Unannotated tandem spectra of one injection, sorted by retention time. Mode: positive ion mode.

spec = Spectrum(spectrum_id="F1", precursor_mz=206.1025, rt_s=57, msms=[
    (189.072, 119),
    (188.071, 1000),
    (170.065, 89),
    (160.096, 80),
    (159.094, 117),
    (147.061, 80),
    (146.058, 452),
    (144.080, 154),
    (142.065, 115),
    (118.065, 184)
])

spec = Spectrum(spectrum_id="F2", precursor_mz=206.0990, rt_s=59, msms=[
    (189.074, 149),
    (188.071, 1000),
    (159.092, 98),
    (147.064, 42),
    (146.060, 213),
    (144.083, 74),
    (143.070, 57),
    (142.065, 29),
    (130.066, 39),
    (118.066, 65)
])

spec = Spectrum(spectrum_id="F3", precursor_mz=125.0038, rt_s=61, msms=[
    (120.979, 247),
    (116.972, 46),
    (102.969, 326),
    (84.959, 1000)
])

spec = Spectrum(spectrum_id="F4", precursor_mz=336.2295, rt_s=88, msms=[
    (316.670, 538),
    (304.952, 789),
    (295.036, 404),
    (292.993, 443),
    (291.163, 654),
    (283.887, 404),
    (256.098, 538),
    (206.119, 1000),
    (142.995, 443),
    (140.996, 443)
])

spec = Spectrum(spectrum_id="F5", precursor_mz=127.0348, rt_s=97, msms=[
    (127.038, 1000),
    (110.028, 66),
    (109.066, 37),
    (108.031, 52),
    (105.003, 50),
    (104.974, 52),
    (102.971, 52),
    (101.993, 52),
    (97.989, 43),
    (84.960, 611)
])

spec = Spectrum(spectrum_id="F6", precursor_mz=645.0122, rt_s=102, msms=[
    (514.736, 659),
    (497.858, 1000),
    (491.987, 637),
    (449.822, 659),
    (416.283, 841),
    (336.993, 750),
    (329.167, 796),
    (291.331, 728),
    (262.996, 637),
    (240.947, 841)
])

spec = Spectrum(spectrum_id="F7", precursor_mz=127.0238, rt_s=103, msms=[
    (120.985, 298),
    (114.025, 183),
    (109.093, 221),
    (102.970, 308),
    (99.004, 433),
    (85.958, 240),
    (84.959, 1000),
    (82.065, 288)
])

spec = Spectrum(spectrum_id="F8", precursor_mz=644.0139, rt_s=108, msms=[
    (644.006, 1000),
    (576.143, 75),
    (573.577, 73),
    (567.611, 73),
    (540.019, 71),
    (470.038, 96),
    (371.025, 75),
    (362.072, 68),
    (189.015, 68),
    (96.917, 66)
])

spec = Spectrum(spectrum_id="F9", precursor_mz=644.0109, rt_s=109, msms=[
    (644.010, 1000),
    (555.341, 98),
    (512.953, 76),
    (506.398, 76),
    (501.276, 81),
    (485.972, 89),
    (481.942, 100),
    (334.966, 103),
    (329.001, 95),
    (204.946, 87)
])

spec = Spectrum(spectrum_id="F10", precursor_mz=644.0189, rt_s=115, msms=[
    (644.020, 1000),
    (599.029, 82),
    (536.938, 62),
    (507.932, 92),
    (465.682, 67),
    (465.012, 102),
    (464.896, 97),
    (380.956, 62),
    (355.094, 57),
    (287.300, 119)
])

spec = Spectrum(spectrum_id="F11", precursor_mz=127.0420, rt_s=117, msms=[
    (127.039, 1000),
    (125.014, 55),
    (110.060, 65),
    (108.036, 97),
    (102.967, 303),
    (97.025, 62),
    (85.078, 79),
    (84.958, 435)
])

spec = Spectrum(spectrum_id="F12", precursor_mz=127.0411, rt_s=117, msms=[
    (127.038, 1000),
    (120.981, 49),
    (103.032, 66),
    (102.966, 61),
    (99.029, 56),
    (84.959, 794)
])

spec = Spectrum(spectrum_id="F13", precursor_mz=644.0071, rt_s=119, msms=[
    (644.012, 1000),
    (559.341, 110),
    (544.889, 98),
    (515.475, 110),
    (496.926, 104),
    (458.894, 104),
    (452.852, 95),
    (365.974, 104),
    (302.873, 104),
    (205.091, 95)
])

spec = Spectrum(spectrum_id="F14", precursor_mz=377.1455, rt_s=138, msms=[
    (377.150, 1000),
    (362.892, 99),
    (350.275, 102),
    (323.005, 117),
    (243.089, 267),
    (207.120, 135),
    (172.137, 90),
    (172.085, 105),
    (172.065, 123),
    (144.960, 114)
])

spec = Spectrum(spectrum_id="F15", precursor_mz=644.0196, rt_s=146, msms=[
    (639.064, 804),
    (569.362, 1000),
    (513.056, 696),
    (478.851, 652),
    (478.700, 783),
    (466.988, 630),
    (412.429, 696),
    (401.703, 630),
    (318.961, 609),
    (215.068, 630)
])

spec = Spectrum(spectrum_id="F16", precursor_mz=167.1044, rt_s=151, msms=[
    (167.106, 1000),
    (162.008, 198),
    (143.998, 378),
    (126.986, 68),
    (125.987, 150),
    (125.091, 42),
    (124.089, 47),
    (120.981, 77),
    (102.970, 109),
    (84.959, 369)
])

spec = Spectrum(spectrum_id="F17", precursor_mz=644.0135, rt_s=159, msms=[
    (644.015, 1000),
    (640.777, 114),
    (593.730, 126),
    (562.454, 90),
    (485.084, 105),
    (468.810, 90),
    (403.171, 105),
    (386.452, 90),
    (340.007, 90),
    (305.103, 117)
])

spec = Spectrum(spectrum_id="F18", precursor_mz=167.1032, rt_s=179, msms=[
    (167.106, 263),
    (162.010, 391),
    (156.066, 125),
    (145.000, 58),
    (143.998, 631),
    (127.992, 67),
    (125.986, 336),
    (107.045, 67),
    (102.974, 67),
    (84.959, 1000)
])

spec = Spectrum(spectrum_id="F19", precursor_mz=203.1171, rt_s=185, msms=[
    (203.115, 1000),
    (199.004, 245),
    (190.067, 330),
    (176.094, 255),
    (176.009, 302),
    (132.956, 274),
    (119.024, 311),
    (116.981, 274),
    (116.006, 340),
    (84.961, 226)
])

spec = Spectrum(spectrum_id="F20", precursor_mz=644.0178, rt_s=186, msms=[
    (644.010, 1000),
    (604.149, 101),
    (591.876, 98),
    (557.124, 110),
    (542.628, 98),
    (525.331, 116),
    (467.999, 128),
    (451.096, 122),
    (354.999, 104),
    (122.094, 101)
])

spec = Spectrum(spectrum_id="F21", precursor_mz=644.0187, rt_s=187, msms=[
    (644.010, 1000),
    (597.052, 106),
    (528.358, 103),
    (495.513, 106),
    (467.059, 109),
    (460.223, 97),
    (380.874, 136),
    (361.794, 85),
    (231.142, 124),
    (134.923, 85)
])

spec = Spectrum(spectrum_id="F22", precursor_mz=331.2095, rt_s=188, msms=[
    (331.208, 1000),
    (329.195, 142),
    (315.141, 52),
    (284.938, 50),
    (236.925, 40),
    (231.066, 55),
    (207.120, 40),
    (188.114, 45),
    (149.058, 197),
    (105.031, 60)
])

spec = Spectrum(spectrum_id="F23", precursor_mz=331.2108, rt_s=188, msms=[
    (331.210, 1000),
    (329.186, 144),
    (299.022, 46),
    (285.070, 50),
    (243.069, 50),
    (219.097, 57),
    (207.923, 47),
    (192.107, 44),
    (191.948, 50),
    (105.035, 56)
])

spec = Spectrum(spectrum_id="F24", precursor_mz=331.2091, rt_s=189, msms=[
    (331.209, 1000),
    (329.199, 136),
    (311.120, 43),
    (304.933, 31),
    (274.950, 34),
    (272.078, 22),
    (252.950, 29),
    (189.019, 24),
    (167.002, 27),
    (149.059, 55)
])

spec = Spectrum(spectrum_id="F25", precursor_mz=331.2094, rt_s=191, msms=[
    (331.209, 1000),
    (329.186, 115),
    (311.368, 42),
    (307.384, 57),
    (286.917, 40),
    (216.105, 41),
    (191.059, 40),
    (174.093, 46),
    (149.058, 80),
    (138.021, 37)
])

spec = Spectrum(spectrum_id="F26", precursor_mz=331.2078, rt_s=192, msms=[
    (331.208, 1000),
    (329.203, 193),
    (301.127, 83),
    (263.062, 57),
    (257.083, 73),
    (255.116, 98),
    (219.106, 57),
    (216.020, 64),
    (149.062, 333),
    (131.057, 60)
])

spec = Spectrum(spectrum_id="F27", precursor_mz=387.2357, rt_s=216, msms=[
    (387.236, 1000),
    (385.346, 197),
    (375.080, 185),
    (356.165, 197),
    (353.247, 191),
    (324.150, 191),
    (315.121, 191),
    (279.175, 185),
    (263.071, 191),
    (213.973, 225)
])

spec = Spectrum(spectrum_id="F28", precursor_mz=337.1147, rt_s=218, msms=[
    (335.223, 337),
    (335.151, 630),
    (332.971, 391),
    (330.928, 348),
    (324.141, 1000),
    (305.073, 435),
    (289.008, 370),
    (262.993, 337),
    (248.915, 326),
    (236.091, 391)
])

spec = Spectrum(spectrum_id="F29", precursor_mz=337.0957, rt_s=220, msms=[
    (331.212, 182),
    (325.153, 198),
    (324.142, 1000),
    (307.951, 150),
    (279.161, 144),
    (278.044, 155),
    (273.160, 198),
    (237.167, 187),
    (192.896, 144),
    (125.083, 171)
])

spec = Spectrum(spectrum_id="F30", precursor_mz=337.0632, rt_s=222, msms=[
    (324.139, 1000),
    (315.138, 365),
    (263.025, 254),
    (212.106, 254),
    (199.032, 254),
    (167.082, 222),
    (146.057, 206),
    (124.079, 286),
    (120.084, 262),
    (84.046, 206)
])

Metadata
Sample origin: Homo sapiens
Mass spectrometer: impact
Preparation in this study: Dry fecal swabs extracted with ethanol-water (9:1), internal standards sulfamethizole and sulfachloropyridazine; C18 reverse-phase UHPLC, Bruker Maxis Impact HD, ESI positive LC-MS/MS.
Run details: clinical group: healthy; method: C18 reverse phase, ESI positive, Maxis Impact HD; material: feces; extract: ethanol-water (9:1); time: day 24
Study: Malawi Legume Study
Tags: Stool, metabolomics
